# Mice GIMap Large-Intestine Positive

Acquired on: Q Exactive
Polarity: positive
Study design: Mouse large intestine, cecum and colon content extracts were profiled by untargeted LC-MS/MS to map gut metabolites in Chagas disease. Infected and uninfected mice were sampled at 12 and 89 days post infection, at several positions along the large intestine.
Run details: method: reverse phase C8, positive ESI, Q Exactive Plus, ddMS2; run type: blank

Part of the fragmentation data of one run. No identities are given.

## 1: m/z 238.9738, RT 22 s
M/Z	121.9300	157.9413	184.9522	171.9569	162.9565	148.9409	198.9678	139.9406	211.9631	56.0498
abundance	1000	287	235	173	158	115	77	73	64	58

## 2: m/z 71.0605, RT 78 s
M/Z	71.0605	54.0342
abundance	1000	488

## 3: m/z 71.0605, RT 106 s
M/Z	71.0605	54.0342
abundance	1000	420

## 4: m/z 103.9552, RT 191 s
M/Z	60.0811	62.9293	58.0654	59.0731
abundance	1000	431	304	22

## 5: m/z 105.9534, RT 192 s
M/Z	64.9274	60.0447	88.0394	96.0443	88.0757	105.9539	79.0542	70.0650	65.0387
abundance	1000	458	47	28	24	24	23	22	21

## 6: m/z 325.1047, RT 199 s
M/Z	57.0701	81.0699	67.0540	71.0859	97.0768	93.0154	111.0799	62.0844
abundance	1000	854	809	763	598	592	580	550

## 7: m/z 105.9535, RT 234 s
M/Z	64.9275	60.0447	88.0391	89.0418	105.9536
abundance	1000	305	39	35	30

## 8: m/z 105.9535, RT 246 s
M/Z	64.9275	60.0447	105.9536	79.0542	79.0291	96.0446	88.0391	88.0213	70.0297
abundance	1000	186	36	34	33	26	24	22	21

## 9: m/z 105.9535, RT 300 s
M/Z	64.9275	60.0447	79.0289	105.9537	79.0544	96.0439
abundance	1000	131	46	32	29	26

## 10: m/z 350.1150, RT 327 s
M/Z	268.0619	309.0883	350.1138	227.0352	210.0091	229.0143	186.9928	121.9661	228.0193	251.0354
abundance	1000	397	112	110	92	86	80	79	74	69

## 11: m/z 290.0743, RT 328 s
M/Z	267.0589	290.0747	265.0429	163.0179	125.9977	151.1233	150.9929	121.9663	139.9226	62.9293
abundance	1000	900	320	312	298	292	265	253	228	172

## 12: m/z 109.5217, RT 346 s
M/Z	87.0041	77.9989	98.0136	74.9977	72.9372	82.0651	71.9402	96.0093	90.9475	89.0083
abundance	1000	343	177	100	78	59	58	55	46	46

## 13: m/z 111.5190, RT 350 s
M/Z	88.0043	89.0019	97.0096	98.0073	78.9989	79.9967	57.9350	98.9611
abundance	1000	400	242	156	96	51	46	21

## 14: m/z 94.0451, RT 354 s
M/Z	71.0292	62.0240	80.0343	82.0138	83.0376
abundance	1000	250	97	78	45

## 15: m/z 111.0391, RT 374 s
M/Z	88.0043	97.0096	87.0041	78.9989	99.0134	77.9989	98.9614	72.9373	83.0602	57.9351
abundance	1000	268	177	91	52	47	30	29	29	23

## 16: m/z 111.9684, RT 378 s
M/Z	89.0020	70.9419	98.0073	79.9967	88.9524	88.0043	111.9684	84.0809	67.0543	70.0653
abundance	1000	382	271	89	88	80	66	39	33	32

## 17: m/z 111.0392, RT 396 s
M/Z	88.0043	97.0096	78.9989	83.0603	83.0492	55.0546	87.0042	98.9614	57.9350	94.0290
abundance	1000	297	77	43	43	43	39	26	21	20

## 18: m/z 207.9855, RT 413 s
M/Z	162.0551	184.9693	174.9848	84.9598	156.9742	190.0499	134.0605	207.9848	190.0866	116.0497
abundance	1000	474	183	80	76	52	48	48	41	34

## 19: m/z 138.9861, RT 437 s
M/Z	115.9700	138.9860	79.9489	97.9594	93.0699	97.0648	83.0491	79.0544	95.0491	114.9708
abundance	1000	505	427	173	47	43	42	34	32	32

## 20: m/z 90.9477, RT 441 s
M/Z	56.9651	79.0179	72.9372	70.0127	73.0842	88.0232	90.9477
abundance	1000	121	84	77	65	31	29

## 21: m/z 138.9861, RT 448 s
M/Z	115.9701	138.9860	79.9489	97.9595	93.0697	121.0399	95.0491	69.0336	97.0650	83.0492
abundance	1000	510	427	181	48	44	44	43	43	40
